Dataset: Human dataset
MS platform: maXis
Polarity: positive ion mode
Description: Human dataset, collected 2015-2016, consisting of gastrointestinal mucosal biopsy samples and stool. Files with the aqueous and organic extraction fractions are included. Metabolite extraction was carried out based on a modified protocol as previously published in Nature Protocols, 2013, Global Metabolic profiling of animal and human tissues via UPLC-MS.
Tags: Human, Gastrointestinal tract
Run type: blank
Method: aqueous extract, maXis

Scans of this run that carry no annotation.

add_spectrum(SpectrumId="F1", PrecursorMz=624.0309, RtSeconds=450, mz_values=np.array([393.9682, 477.9869, 540.0046, 558.0147, 622.0284]), intensity_values=np.array([4, 8, 15, 5, 100]))

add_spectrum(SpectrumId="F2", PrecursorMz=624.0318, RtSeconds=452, mz_values=np.array([393.9689, 455.9862, 477.9888, 540.0047, 558.0151, 622.0289]), intensity_values=np.array([4, 4, 5, 15, 5, 100]))

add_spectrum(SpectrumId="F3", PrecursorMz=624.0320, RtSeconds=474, mz_values=np.array([477.9867, 540.0045, 558.0139, 622.0287]), intensity_values=np.array([6, 12, 5, 100]))

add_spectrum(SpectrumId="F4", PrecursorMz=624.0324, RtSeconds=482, mz_values=np.array([477.9874, 540.0046, 558.0138, 622.0284]), intensity_values=np.array([6, 11, 4, 100]))

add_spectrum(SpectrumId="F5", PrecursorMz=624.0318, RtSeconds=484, mz_values=np.array([477.9867, 540.0040, 622.0289]), intensity_values=np.array([5, 11, 100]))

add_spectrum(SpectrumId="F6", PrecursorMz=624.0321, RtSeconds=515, mz_values=np.array([477.9866, 540.0040, 622.0286]), intensity_values=np.array([5, 10, 100]))

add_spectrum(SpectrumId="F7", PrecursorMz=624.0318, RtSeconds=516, mz_values=np.array([477.9868, 540.0036, 558.0135, 622.0284]), intensity_values=np.array([5, 12, 4, 100]))

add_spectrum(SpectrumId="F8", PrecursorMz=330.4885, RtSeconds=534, mz_values=np.array([143.8594, 160.8636, 171.8609, 172.8646, 189.8702, 190.8706, 194.9398, 200.8661, 201.8634, 202.8712, 204.8638, 208.8787, 226.8938, 245.8600, 246.8613, 254.8842, 264.8707, 282.8864]), intensity_values=np.array([13, 12, 14, 34, 14, 100, 14, 48, 18, 24, 22, 54, 24, 12, 27, 18, 14, 18]))

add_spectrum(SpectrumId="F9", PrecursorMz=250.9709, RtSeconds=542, mz_values=np.array([113.9613, 115.9574, 116.9608, 117.9590, 124.9658, 132.0225, 133.9684, 134.9622, 136.0660, 166.9431, 170.9167, 170.9583, 187.0364, 188.9060, 189.9073, 200.1135, 229.9353, 235.9210]), intensity_values=np.array([38, 100, 9, 19, 10, 13, 27, 10, 9, 9, 10, 12, 8, 13, 8, 9, 9, 8]))

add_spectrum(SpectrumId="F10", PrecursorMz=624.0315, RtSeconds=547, mz_values=np.array([477.9871, 540.0037, 622.0281]), intensity_values=np.array([5, 12, 100]))

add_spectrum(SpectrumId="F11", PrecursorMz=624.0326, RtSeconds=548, mz_values=np.array([477.9870, 540.0042, 622.0292]), intensity_values=np.array([5, 11, 100]))

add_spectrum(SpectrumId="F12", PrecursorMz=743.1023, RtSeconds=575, mz_values=np.array([120.0791, 129.1006, 130.0651, 130.1054, 132.0787, 136.0730, 159.0902, 170.0573, 187.1025, 203.0825, 233.0941, 245.0766, 257.1948, 260.1379, 272.1211, 288.1343, 301.1058, 316.1264]), intensity_values=np.array([61, 79, 47, 14, 17, 40, 100, 19, 18, 19, 18, 20, 15, 20, 14, 14, 17, 15]))

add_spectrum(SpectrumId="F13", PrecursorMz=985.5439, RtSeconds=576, mz_values=np.array([104.0510, 120.0790, 129.1010, 130.0652, 136.0752, 146.0646, 159.0887, 160.0928, 170.0578, 201.1207, 261.0909, 262.1186, 298.1133, 390.1218, 430.1928, 557.7310, 566.2401, 872.4508]), intensity_values=np.array([28, 26, 35, 61, 25, 32, 100, 34, 26, 37, 49, 28, 26, 28, 28, 32, 31, 24]))

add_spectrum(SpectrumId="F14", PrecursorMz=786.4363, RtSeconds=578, mz_values=np.array([120.0791, 129.1015, 130.0630, 130.1051, 131.0796, 132.0771, 136.0746, 157.0926, 159.0889, 170.0573, 187.1137, 203.0871, 216.0965, 226.1160, 226.1631, 249.1276, 327.1300, 492.2159]), intensity_values=np.array([100, 37, 36, 31, 25, 29, 84, 26, 42, 38, 30, 26, 27, 29, 25, 26, 25, 26]))

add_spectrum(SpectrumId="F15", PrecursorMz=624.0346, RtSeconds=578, mz_values=np.array([477.9887, 540.0051, 558.0158, 622.0289]), intensity_values=np.array([5, 13, 4, 100]))

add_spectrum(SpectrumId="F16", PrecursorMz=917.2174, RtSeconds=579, mz_values=np.array([120.0798, 129.1010, 136.0743, 159.0909, 167.0836, 169.1337, 173.1287, 187.1056, 202.0828, 211.1039, 213.0849, 226.1125, 231.1061, 233.0941, 247.1223, 260.1413, 383.1646, 576.2078]), intensity_values=np.array([57, 100, 31, 39, 21, 22, 22, 36, 22, 23, 25, 23, 20, 21, 20, 25, 22, 22]))

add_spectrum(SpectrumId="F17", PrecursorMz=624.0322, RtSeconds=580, mz_values=np.array([477.9877, 540.0043, 558.0138, 622.0292]), intensity_values=np.array([6, 13, 5, 100]))

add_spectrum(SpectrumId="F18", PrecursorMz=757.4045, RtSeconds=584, mz_values=np.array([110.0709, 120.0799, 129.0999, 130.0656, 136.0746, 157.1324, 159.0908, 181.0958, 185.0964, 185.1614, 195.0883, 216.1286, 226.1527, 231.1241, 271.1933, 374.2113, 507.2599, 613.3778]), intensity_values=np.array([67, 100, 98, 52, 36, 29, 27, 28, 33, 36, 28, 27, 31, 32, 28, 29, 29, 33]))

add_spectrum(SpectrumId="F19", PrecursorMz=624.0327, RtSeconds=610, mz_values=np.array([393.9681, 477.9854, 540.0043, 558.0157, 622.0282]), intensity_values=np.array([4, 6, 13, 5, 100]))

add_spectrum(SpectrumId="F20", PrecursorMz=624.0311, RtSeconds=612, mz_values=np.array([477.9869, 540.0042, 622.0283]), intensity_values=np.array([5, 13, 100]))

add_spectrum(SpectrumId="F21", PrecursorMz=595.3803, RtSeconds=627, mz_values=np.array([128.9528, 184.0718, 184.8953, 202.1409, 205.0169, 211.9771, 213.1074, 313.2096, 316.1399, 321.2357, 335.1293, 343.1891, 351.7596, 373.1856, 436.3960, 456.2928, 489.0907, 595.3792]), intensity_values=np.array([7, 7, 17, 9, 7, 8, 8, 9, 7, 9, 7, 8, 7, 9, 7, 8, 7, 100]))

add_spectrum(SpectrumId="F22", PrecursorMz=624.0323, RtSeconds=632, mz_values=np.array([393.9694, 477.9871, 540.0038, 558.0151, 622.0289]), intensity_values=np.array([5, 5, 14, 5, 100]))

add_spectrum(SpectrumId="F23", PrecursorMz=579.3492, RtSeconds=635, mz_values=np.array([149.0359, 170.0865, 173.0103, 184.8818, 230.9740, 250.0687, 300.9175, 301.1407, 302.1395, 331.1262, 333.0062, 336.1805, 340.9171, 348.8873, 489.6756, 561.3328, 577.3853, 579.3502]), intensity_values=np.array([7, 10, 7, 7, 8, 7, 7, 16, 13, 7, 7, 8, 7, 9, 7, 8, 9, 100]))

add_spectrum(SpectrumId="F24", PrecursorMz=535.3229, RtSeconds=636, mz_values=np.array([158.9890, 184.8902, 208.9697, 216.0429, 222.9073, 252.9284, 264.2661, 277.0589, 293.0291, 301.1423, 305.7651, 312.1416, 340.8039, 359.2262, 365.0631, 409.1986, 488.6873, 535.3234]), intensity_values=np.array([11, 8, 8, 9, 9, 9, 10, 8, 9, 8, 9, 9, 9, 8, 10, 8, 9, 100]))

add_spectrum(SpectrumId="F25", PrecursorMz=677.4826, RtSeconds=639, mz_values=np.array([178.8806, 222.0750, 242.0690, 270.1061, 293.2140, 305.2401, 310.0112, 349.2274, 351.2502, 352.2515, 373.2434, 430.7569, 454.9971, 477.8606, 481.8100, 535.1650, 613.9286, 677.4819]), intensity_values=np.array([10, 10, 12, 10, 10, 26, 11, 26, 100, 16, 12, 10, 11, 10, 10, 11, 11, 27]))

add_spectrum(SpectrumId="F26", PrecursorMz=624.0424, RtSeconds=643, mz_values=np.array([393.9747, 475.9981, 477.9951, 540.0125, 558.0255, 622.0395]), intensity_values=np.array([4, 4, 6, 15, 5, 100]))

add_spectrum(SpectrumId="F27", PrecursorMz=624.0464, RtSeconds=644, mz_values=np.array([393.9769, 477.9994, 540.0165, 622.0418]), intensity_values=np.array([5, 5, 14, 100]))

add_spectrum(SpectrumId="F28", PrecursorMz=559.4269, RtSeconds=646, mz_values=np.array([147.1377, 184.9209, 186.0173, 193.0835, 205.0498, 261.9466, 279.0864, 376.0794, 376.7697, 394.7241, 409.2872, 419.1058, 424.1754, 437.7139, 442.8742, 513.3454, 518.0493, 559.4263]), intensity_values=np.array([6, 9, 6, 7, 6, 7, 7, 7, 7, 7, 8, 6, 7, 7, 6, 6, 8, 100]))

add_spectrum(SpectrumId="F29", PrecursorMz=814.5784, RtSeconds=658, mz_values=np.array([110.1082, 137.1408, 143.0889, 181.8500, 184.0763, 186.0749, 203.1817, 208.0027, 217.1830, 266.2601, 281.9539, 364.2743, 374.2695, 429.1682, 627.5463, 629.5591, 630.5611, 633.5797]), intensity_values=np.array([6, 8, 9, 7, 100, 6, 6, 20, 6, 6, 6, 6, 6, 7, 17, 18, 10, 7]))

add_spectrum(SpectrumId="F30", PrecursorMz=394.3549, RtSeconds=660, mz_values=np.array([134.0982, 135.1030, 156.9828, 161.1378, 173.0103, 176.0003, 177.0065, 184.8863, 185.0133, 201.0225, 229.0862, 264.2850, 266.7792, 296.1780, 322.2570, 323.2669, 333.1800, 394.3541]), intensity_values=np.array([17, 3, 3, 2, 2, 2, 2, 2, 2, 3, 2, 2, 2, 2, 4, 6, 2, 100]))
